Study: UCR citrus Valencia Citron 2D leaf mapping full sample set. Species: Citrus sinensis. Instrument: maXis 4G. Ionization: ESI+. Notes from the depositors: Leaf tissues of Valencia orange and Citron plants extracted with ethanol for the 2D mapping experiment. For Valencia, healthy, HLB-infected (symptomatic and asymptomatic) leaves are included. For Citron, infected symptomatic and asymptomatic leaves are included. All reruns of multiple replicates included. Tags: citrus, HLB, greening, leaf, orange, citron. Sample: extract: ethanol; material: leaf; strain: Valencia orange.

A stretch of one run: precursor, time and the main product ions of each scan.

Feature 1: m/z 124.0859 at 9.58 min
strong (>30%): 124.086
medium (5-30%): 115.963

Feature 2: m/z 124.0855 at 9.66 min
strong (>30%): 124.085
medium (5-30%): 82.927 100.939 110.932 115.966

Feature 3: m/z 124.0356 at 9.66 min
strong (>30%): 124.036
medium (5-30%): 102.966

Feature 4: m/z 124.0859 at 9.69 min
strong (>30%): 124.084
medium (5-30%): 102.976 110.059 115.960
weak (<5%): 95.084

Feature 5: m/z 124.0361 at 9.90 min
strong (>30%): 124.035 124.085
medium (5-30%): 123.045 123.961

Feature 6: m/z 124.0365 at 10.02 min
strong (>30%): 124.086
medium (5-30%): 124.034
weak (<5%): 123.951

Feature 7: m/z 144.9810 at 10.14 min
strong (>30%): 121.965 131.961 144.983
medium (5-30%): 135.006

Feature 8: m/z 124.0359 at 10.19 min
strong (>30%): 83.057 124.038

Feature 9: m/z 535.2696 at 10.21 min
strong (>30%): 535.270
medium (5-30%): 390.182 419.218 420.221 433.201 435.257 447.222 507.277
weak (<5%): 406.207 507.239

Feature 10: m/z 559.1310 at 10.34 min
strong (>30%): 559.129
medium (5-30%): 556.254
weak (<5%): 211.154 225.068 308.374 311.309 347.234 371.100 373.095 523.124

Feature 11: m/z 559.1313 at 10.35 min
strong (>30%): 559.130
weak (<5%): 246.036 282.888 356.050 373.100 375.100 402.000 429.833 466.830 544.332

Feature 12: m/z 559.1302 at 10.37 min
strong (>30%): 559.132
medium (5-30%): 196.959 225.047 228.025 231.844 371.098 385.771 455.332 496.050 510.839

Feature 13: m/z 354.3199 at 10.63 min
strong (>30%): 313.294 331.307
medium (5-30%): 77.002 113.022 194.910 194.996 209.164 277.287 290.003 335.331

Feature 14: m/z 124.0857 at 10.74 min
strong (>30%): 124.087
medium (5-30%): 84.046

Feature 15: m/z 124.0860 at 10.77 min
strong (>30%): 124.037 124.084
medium (5-30%): 123.958
weak (<5%): 123.094

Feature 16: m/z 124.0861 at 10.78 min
strong (>30%): 124.087
weak (<5%): 115.960

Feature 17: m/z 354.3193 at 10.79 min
strong (>30%): 331.304 332.301 354.315
medium (5-30%): 121.065 127.094 131.089 157.097 163.069 314.272 335.129

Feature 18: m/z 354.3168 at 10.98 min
strong (>30%): 331.300 354.320
medium (5-30%): 94.036 215.997 243.867 256.045 289.912 313.289 324.094 332.306

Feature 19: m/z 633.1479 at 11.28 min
strong (>30%): 633.151
medium (5-30%): 180.998 269.980 284.041 285.023 287.006 296.151 356.065 372.105 447.126

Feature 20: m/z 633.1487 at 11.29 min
strong (>30%): 633.152
medium (5-30%): 372.109
weak (<5%): 259.067 262.802 268.984 285.998 300.054 356.076 357.069 446.109

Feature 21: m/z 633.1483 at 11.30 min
strong (>30%): 633.154
weak (<5%): 184.885 224.062 251.087 285.026 373.090 375.115 392.826 557.520 631.445

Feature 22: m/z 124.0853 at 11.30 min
strong (>30%): 124.085
medium (5-30%): 116.969
weak (<5%): 83.060

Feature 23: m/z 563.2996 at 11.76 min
strong (>30%): 563.300
medium (5-30%): 405.214 433.199 435.248 447.212 448.215 489.260 535.316
weak (<5%): 434.243 534.251

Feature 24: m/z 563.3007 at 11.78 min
strong (>30%): 563.305
medium (5-30%): 434.246 435.255 447.218 535.309
weak (<5%): 391.191 405.203 419.226 436.256 536.314

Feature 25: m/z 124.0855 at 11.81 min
strong (>30%): 124.086
weak (<5%): 83.067 84.063 107.060 115.969

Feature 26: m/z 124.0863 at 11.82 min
strong (>30%): 124.086
weak (<5%): 121.965

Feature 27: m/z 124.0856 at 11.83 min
strong (>30%): 124.086
weak (<5%): 80.930 107.859 115.955

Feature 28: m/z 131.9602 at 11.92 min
strong (>30%): 121.964
medium (5-30%): 87.085 99.506 108.516
weak (<5%): 131.958

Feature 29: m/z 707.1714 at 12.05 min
strong (>30%): 707.166
weak (<5%): 115.965 217.950 365.226 373.095 446.120 475.768 591.767 629.370 705.463

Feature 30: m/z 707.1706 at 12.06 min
strong (>30%): 707.170
weak (<5%): 169.039 223.064 224.067 281.049 286.008 301.064 355.062 373.106 521.126

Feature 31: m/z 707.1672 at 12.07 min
strong (>30%): 707.166
weak (<5%): 166.131 225.116 281.049 286.018 356.071 357.064 371.096 431.096 678.972

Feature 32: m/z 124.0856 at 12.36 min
strong (>30%): 124.086
weak (<5%): 83.060 107.060 116.972

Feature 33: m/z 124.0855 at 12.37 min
strong (>30%): 124.086
weak (<5%): 84.042 92.945 105.959 113.963

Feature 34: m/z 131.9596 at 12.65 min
strong (>30%): 121.965
medium (5-30%): 99.511 123.846 131.958

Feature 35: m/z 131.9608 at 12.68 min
strong (>30%): 121.964
medium (5-30%): 99.510 108.516 120.527 123.965 131.961

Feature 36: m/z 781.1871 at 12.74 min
strong (>30%): 781.187
medium (5-30%): 301.067 355.068 371.105 372.095 373.097 430.093
weak (<5%): 266.996 299.061 356.070

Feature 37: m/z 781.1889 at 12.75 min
strong (>30%): 781.188
medium (5-30%): 373.103
weak (<5%): 223.059 225.039 301.052 355.072 372.109 446.126 447.106 505.098

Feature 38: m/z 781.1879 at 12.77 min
strong (>30%): 781.187
medium (5-30%): 225.046 285.005 356.062 371.092 372.104 373.106 693.979
weak (<5%): 267.001 286.012

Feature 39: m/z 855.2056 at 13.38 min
strong (>30%): 855.207
medium (5-30%): 299.063 300.062 355.068 356.071 357.072 371.100 372.104 373.103 445.119

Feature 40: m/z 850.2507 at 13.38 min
strong (>30%): 281.049 285.009 355.071 357.067 371.101 429.091
medium (5-30%): 267.006 299.066 359.029 445.120

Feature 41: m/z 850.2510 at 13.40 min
strong (>30%): 223.066 225.043 267.000 285.009 299.056 355.069 371.101 372.096 373.089 445.123

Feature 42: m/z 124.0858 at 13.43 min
strong (>30%): 124.086
weak (<5%): 83.061

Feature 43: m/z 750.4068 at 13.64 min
strong (>30%): 709.379 711.388
medium (5-30%): 191.141 219.094 251.082 471.153 653.319 693.340 710.385 712.377

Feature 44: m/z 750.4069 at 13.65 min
strong (>30%): 709.381 710.383 711.381
medium (5-30%): 387.209 693.347 695.355 712.386
weak (<5%): 473.143 696.347 747.478

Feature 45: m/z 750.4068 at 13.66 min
strong (>30%): 709.383 710.385 711.384
medium (5-30%): 693.345 712.378
weak (<5%): 191.142 331.147 447.159 487.180 654.326

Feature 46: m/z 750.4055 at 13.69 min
strong (>30%): 709.381 710.387 711.380
medium (5-30%): 693.349 694.346 712.382
weak (<5%): 331.149 695.342 713.391 750.403

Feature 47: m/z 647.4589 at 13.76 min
strong (>30%): 647.449
medium (5-30%): 147.117 151.007 151.078 237.101 347.175 384.255 413.065 441.266 441.310

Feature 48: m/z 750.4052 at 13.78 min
strong (>30%): 709.379 710.384 711.379
medium (5-30%): 693.350 694.351 712.381
weak (<5%): 219.095 331.145 471.148 695.347

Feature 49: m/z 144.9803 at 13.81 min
strong (>30%): 121.964 144.981
medium (5-30%): 131.960
weak (<5%): 122.962 123.963

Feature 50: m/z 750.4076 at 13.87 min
strong (>30%): 709.383 710.383 711.378
medium (5-30%): 693.359 712.376
weak (<5%): 175.111 219.092 331.147 387.200 505.190

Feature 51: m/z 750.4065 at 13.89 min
strong (>30%): 709.376 710.388 711.376
medium (5-30%): 331.146 387.205 693.349 712.374
weak (<5%): 147.112 219.093 333.067

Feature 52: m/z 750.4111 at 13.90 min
strong (>30%): 709.379 710.389 711.388
medium (5-30%): 110.066 415.128 479.211 487.182 489.184 693.339 712.383

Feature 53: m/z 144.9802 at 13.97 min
strong (>30%): 121.965 144.980
medium (5-30%): 123.961 131.960

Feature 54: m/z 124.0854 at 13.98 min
strong (>30%): 124.085
weak (<5%): 83.058 84.038

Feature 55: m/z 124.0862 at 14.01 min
strong (>30%): 124.087
weak (<5%): 83.060

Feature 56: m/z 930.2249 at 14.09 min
strong (>30%): 373.103 930.223
medium (5-30%): 299.055 301.052 355.067 357.073 371.105 431.088 446.120 447.125

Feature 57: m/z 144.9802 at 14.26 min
strong (>30%): 121.964 144.980
medium (5-30%): 123.963 131.960

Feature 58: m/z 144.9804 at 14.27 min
strong (>30%): 121.964
medium (5-30%): 123.963 131.960 144.981
weak (<5%): 122.964

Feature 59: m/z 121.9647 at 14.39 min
strong (>30%): 121.964
weak (<5%): 80.937

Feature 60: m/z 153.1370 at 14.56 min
strong (>30%): 153.138
medium (5-30%): 125.107

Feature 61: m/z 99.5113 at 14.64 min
strong (>30%): 88.004 89.000 97.009
medium (5-30%): 78.998 91.951 98.008
weak (<5%): 74.937 93.001

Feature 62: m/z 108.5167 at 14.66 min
strong (>30%): 98.013
medium (5-30%): 80.931 84.939 87.005 88.004 97.009 99.951

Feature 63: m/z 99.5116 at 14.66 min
strong (>30%): 88.003 97.009 98.006
medium (5-30%): 78.999 79.997 89.000
weak (<5%): 83.999 84.993 91.933 92.946

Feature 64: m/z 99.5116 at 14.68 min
strong (>30%): 88.003 97.009 98.006
medium (5-30%): 79.002 79.995 89.000
weak (<5%): 90.948 97.042 97.906

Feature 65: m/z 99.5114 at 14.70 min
strong (>30%): 87.003 88.003 96.009 97.009 98.006
medium (5-30%): 77.998 78.996 83.995 89.003 90.946

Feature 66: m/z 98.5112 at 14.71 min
strong (>30%): 87.004 96.008 97.008
medium (5-30%): 77.998 86.005 88.003 88.023
weak (<5%): 74.931 88.118 90.945

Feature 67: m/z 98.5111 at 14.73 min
strong (>30%): 87.003 96.008
medium (5-30%): 77.998 78.999 88.002 97.009
weak (<5%): 95.009 96.036

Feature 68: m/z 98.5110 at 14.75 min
strong (>30%): 87.003 96.008
medium (5-30%): 77.998 78.997 88.002 97.010
weak (<5%): 82.995 87.032 89.963 90.946

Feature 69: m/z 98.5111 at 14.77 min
strong (>30%): 87.003 96.008
medium (5-30%): 77.997 88.004 97.009
weak (<5%): 78.067 78.996 82.994 87.099 88.020

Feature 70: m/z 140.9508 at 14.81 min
strong (>30%): 140.950
medium (5-30%): 90.948 98.976 114.993 116.986 118.941 131.952
weak (<5%): 116.924 118.011 128.936

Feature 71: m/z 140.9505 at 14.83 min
strong (>30%): 140.950
medium (5-30%): 82.027 90.947 98.977 108.953 113.961 115.971 128.948 131.975 134.996

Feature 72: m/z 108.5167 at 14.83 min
strong (>30%): 77.997 86.006 87.004 96.008
medium (5-30%): 95.009 97.026 105.012 106.016 106.034
weak (<5%): 97.952

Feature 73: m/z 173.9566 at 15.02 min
strong (>30%): 84.957 90.945 113.965 122.967 131.945 132.955 142.952 150.966
medium (5-30%): 111.982 130.960
